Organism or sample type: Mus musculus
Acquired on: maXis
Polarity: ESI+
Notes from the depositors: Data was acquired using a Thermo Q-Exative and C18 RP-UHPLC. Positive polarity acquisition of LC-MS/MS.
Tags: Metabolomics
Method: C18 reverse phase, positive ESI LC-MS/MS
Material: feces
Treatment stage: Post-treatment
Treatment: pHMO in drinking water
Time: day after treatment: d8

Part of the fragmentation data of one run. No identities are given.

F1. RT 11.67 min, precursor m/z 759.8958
strong (>30%): 759.8943
weak (<5%): 525.3757 467.3242 740.2085 524.3636 489.8473 740.5369 431.2949 518.3653 438.3205 518.8700 402.2927 448.3294 563.4119 460.3292 489.3587 525.8878 554.3906 373.7776 640.4599 447.3131 409.7965

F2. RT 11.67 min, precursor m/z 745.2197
strong (>30%): 745.2170
medium (5-30%): 725.5317 725.8666 726.2007 467.3362 505.3596 467.8383 693.0248 554.8932 313.2153 438.3120 409.7947
weak (<5%): 175.1430 410.2858 409.2947 506.3669 186.1339 327.1687 400.2867 727.6261 108.0916 447.3170

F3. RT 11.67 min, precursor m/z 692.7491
strong (>30%): 692.7551
medium (5-30%): 419.0338 682.4935 688.8130 554.3974 590.4026 660.2365 396.7604 221.0174 257.8454 518.3655 659.7105 512.3632 586.7419 676.9373 576.4248 657.9501 662.2251 672.5067 357.9129 397.2556 513.3627

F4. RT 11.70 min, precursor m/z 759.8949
strong (>30%): 759.8967
weak (<5%): 460.3243 351.2424 447.3145 467.3345 554.4050 380.2773 737.5504 371.2608 489.3479 496.8581 433.3017 409.2891 344.7417 438.3109 175.1418 342.7321 755.5972 505.3653 757.0024 547.3940 576.4218

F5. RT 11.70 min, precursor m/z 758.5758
strong (>30%): 438.8102 621.4533 467.3327 431.3017 447.3183 313.2174 460.3383 402.2783 409.2893 438.3206 433.3076 547.3949 563.4068 737.5340 518.3655 525.8839 606.4391 243.1751 197.1258 525.3736 518.8856 299.2306

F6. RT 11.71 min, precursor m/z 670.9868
strong (>30%): 670.9805 667.4431
medium (5-30%): 158.9724 668.4494 668.4796 532.7126 421.9613 638.5252 498.8659 652.1505 381.2814 504.8741 511.8825 431.9720 634.4526 99.0857 426.2971 229.1658 474.6638 321.1951 446.2856 535.2484

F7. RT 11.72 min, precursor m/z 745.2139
strong (>30%): 745.2138
medium (5-30%): 725.5340
weak (<5%): 496.3544 438.3059 583.4167 409.2884 737.5431 714.7878 725.8678 380.2652 612.4515 215.1506 273.1964 157.1269 186.1325 342.2366 729.7856 467.8440 583.9218 117.0984 380.7711 447.3246

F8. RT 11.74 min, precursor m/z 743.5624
strong (>30%): 409.2917 496.3553 505.3616 438.3054 467.8328 467.3344 380.2633 740.5399 351.2387 563.4030 525.3793 740.2767 117.0964 554.9059 741.1951 409.7804 740.8873 554.3967 408.2807 740.7692 729.0217 621.4459

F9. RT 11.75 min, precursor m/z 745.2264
strong (>30%): 745.2285
weak (<5%): 438.3148 447.3224 496.8619 380.2683 409.2954 467.3398 621.4596 467.8394 496.3569 389.2766 725.9118 641.4730 505.3707 438.8214 679.4978 737.5553 117.0962 726.2147 583.4293 273.2067 725.5358

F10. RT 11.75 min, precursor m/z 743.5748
strong (>30%): 467.3394 409.7972 447.3236 505.3668 438.3175 438.8202 740.0286 467.8450 525.3866 389.2751 621.4614 380.2714 740.5427 740.8868 409.2971 740.2766 554.4044 175.1445 506.3758 157.1183 332.2336 331.2353

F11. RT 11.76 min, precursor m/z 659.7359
strong (>30%): 659.7376
medium (5-30%): 354.9992 430.9650 387.2324 467.3260 625.1401 497.3690 656.2242 569.9162 417.2896 450.3019 493.3745 576.4030 605.9345 87.0468 513.2609 636.0380 423.0816 526.3779 562.4045 563.4044 649.8397

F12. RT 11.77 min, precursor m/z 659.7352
strong (>30%): 659.7370
medium (5-30%): 221.0177 468.3328 148.9936 115.0887 365.7419 366.2553 151.0975 533.8856 176.9720 393.7780 395.2721 147.1140 519.3555 489.3432 231.1198 569.4189 570.4108 636.4695 231.0324 338.1888 288.2196

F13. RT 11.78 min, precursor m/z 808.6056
strong (>30%): 808.6035
medium (5-30%): 760.2381 760.5599 759.9024 759.5687 620.9580 737.5560 760.6392 194.1420 682.2642 760.9180 388.7642 511.8665 569.4424 308.2040 567.4377 751.8101 763.9081 670.9858 745.5871 359.7482 254.0705

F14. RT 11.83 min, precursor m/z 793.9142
strong (>30%): 793.9123 745.2081 745.5431
medium (5-30%): 746.2240 744.8740 745.8806 496.8477 789.3191 535.3694 380.2703 380.3079 776.8103 744.7575 774.3844 206.9940 429.8096 467.3196 307.1894 546.4082 746.2763 583.4208 259.1889

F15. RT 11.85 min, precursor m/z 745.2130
strong (>30%): 745.2123
medium (5-30%): 467.3277
weak (<5%): 409.2879 438.3079 525.3759 505.3555 438.8105 389.2675 621.4471 380.2651 563.4066 496.3531 525.8751 554.4044 737.5364 467.8307 371.2552 447.3150 117.0944 409.7868 583.4131 641.4508

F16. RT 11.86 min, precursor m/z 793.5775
strong (>30%): 793.5767 745.2147 745.8793 744.8755 745.5443
medium (5-30%): 746.2172 482.3383 496.3582 358.2447 366.2433 395.7836 453.3167 460.8238 745.3691 525.3732 361.2401 751.2816 409.2982 746.9000 719.0067 576.8973 117.0985

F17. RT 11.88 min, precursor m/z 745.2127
strong (>30%): 745.2133
weak (<5%): 438.3059 409.2840 496.3506 467.3287 467.8330 186.1332 447.3122 612.4365 525.3667 496.8481 679.4953 331.2261 117.0959 505.3551 389.2660 554.8964 466.3157 506.3693 157.1093 380.2634 409.7833

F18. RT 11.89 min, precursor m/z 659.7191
strong (>30%): 659.7189
medium (5-30%): 446.3056 496.3511 505.3655 447.3168 607.4449 655.9808 360.2380 507.3473 365.0953 431.3004 506.6914 367.1684 366.2319 375.7585 450.3179 516.3807 380.2571 465.3243 133.0907 184.8962 351.7417

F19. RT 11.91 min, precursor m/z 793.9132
strong (>30%): 793.9110
medium (5-30%): 745.2104 744.8740 745.5458 745.8779 496.3575 366.2371 627.9443 525.3697 746.5422 746.2289
weak (<5%): 313.2060 447.3109 467.3344 656.9828 380.2632 764.4858 336.7236 554.9083 186.1364 505.3668 746.3295

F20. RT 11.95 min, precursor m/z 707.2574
strong (>30%): 707.2505
medium (5-30%): 363.2059 496.3561 301.0943 525.8698 562.3738 376.9269 232.0861 686.2215 692.9768 412.9401 667.1960 444.3136 598.9296 468.8084 519.2032 178.9091 243.0455 365.0533 402.1805 512.0303 526.3561

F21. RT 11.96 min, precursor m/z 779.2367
strong (>30%): 779.2324
medium (5-30%): 460.8182 157.1300 467.3259 496.8671 403.2735 744.2714 696.2444 380.7619 509.3648 605.9435 764.0394
weak (<5%): 206.1591 179.1295 463.8274 431.3044 268.0740 460.2977 743.5339 64.9189 166.1344 186.1358

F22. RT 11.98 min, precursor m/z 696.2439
strong (>30%): 696.2474
medium (5-30%): 469.3282 636.9357 221.0171 692.9122 205.1185 237.0083 454.9690 502.8472 512.8570 598.9086 150.1081 266.1895 409.7659 499.3331 304.2027 406.9859 166.0961 381.2650 410.2691 426.2876 688.2731

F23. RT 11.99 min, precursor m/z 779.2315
strong (>30%): 779.2299
medium (5-30%): 759.5592 774.9721 518.3660 525.3716 754.8547 438.8149 492.3547 744.0176 774.0371 739.2009 460.3941 642.8775 723.5187 380.7552 725.5120 776.8105 552.3828 324.0608 625.4531 707.2535 150.1051

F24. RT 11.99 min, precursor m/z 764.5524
strong (>30%): 764.5557 745.2059 744.8687
medium (5-30%): 745.5387 745.8828 622.4595 467.3292 447.3058 409.8046 158.9753 737.5336 496.8422 743.7806 728.8114 175.1430 497.8531 409.2776 563.4146 699.5294 728.2856 744.2740 738.5347

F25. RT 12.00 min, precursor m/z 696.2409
strong (>30%): 696.2414
medium (5-30%): 614.9209 660.2521 591.9068 504.8370 616.1194 692.9882 439.7175 446.3020 641.4548 571.0591 353.2106 363.2152 484.6655 592.9033 223.1530 606.4122 657.8942 620.4397 186.1460 445.9718 643.9717

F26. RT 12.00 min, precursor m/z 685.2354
strong (>30%): 685.2338
medium (5-30%): 343.2356 504.3474 460.5135 682.0035 377.9189 387.2390 395.0259 525.8983 314.9817 157.1194 367.2269 670.7242 452.3167 468.3235 482.3299 509.3540 511.8651 682.2464 391.0650 549.2382 555.8879

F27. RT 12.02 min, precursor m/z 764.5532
strong (>30%): 764.5580
medium (5-30%): 745.2003 247.8405 525.8754 745.5443 186.1325 756.8228 744.8765 215.1558 496.3506 554.8871 438.3008 748.5740 175.1410
weak (<5%): 93.9519 738.5288 146.0100 198.1261 525.3581 526.1906 621.4419 244.1705

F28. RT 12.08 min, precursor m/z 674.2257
strong (>30%): 674.2191
medium (5-30%): 432.3188 511.3642 313.8666 388.2578 637.4554 381.2395 395.2774 415.9633 607.4043 463.3037 497.3458 517.0170 627.4391 111.0507 668.4533 577.3977 255.0962 408.2392 532.7296 670.7167 396.2464

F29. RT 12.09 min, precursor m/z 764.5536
strong (>30%): 764.5531
medium (5-30%): 467.3265
weak (<5%): 496.8434 525.8661 438.3020 525.3732 389.2591 157.1066 322.7264 611.4241 760.3519 744.8779 613.4658 409.7835 351.2379 583.3978 505.3456 380.2565 166.1333 496.3541 447.3131 759.3928

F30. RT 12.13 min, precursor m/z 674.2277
strong (>30%): 674.2231
medium (5-30%): 199.0010 446.2993 467.3345 352.2249 548.3625 201.1341 416.2892 108.0858 417.2773 373.9162 653.4200 576.7645 577.3981 671.2336 394.2493 600.4301 301.2211 424.8014 432.2955 439.7800 440.9690
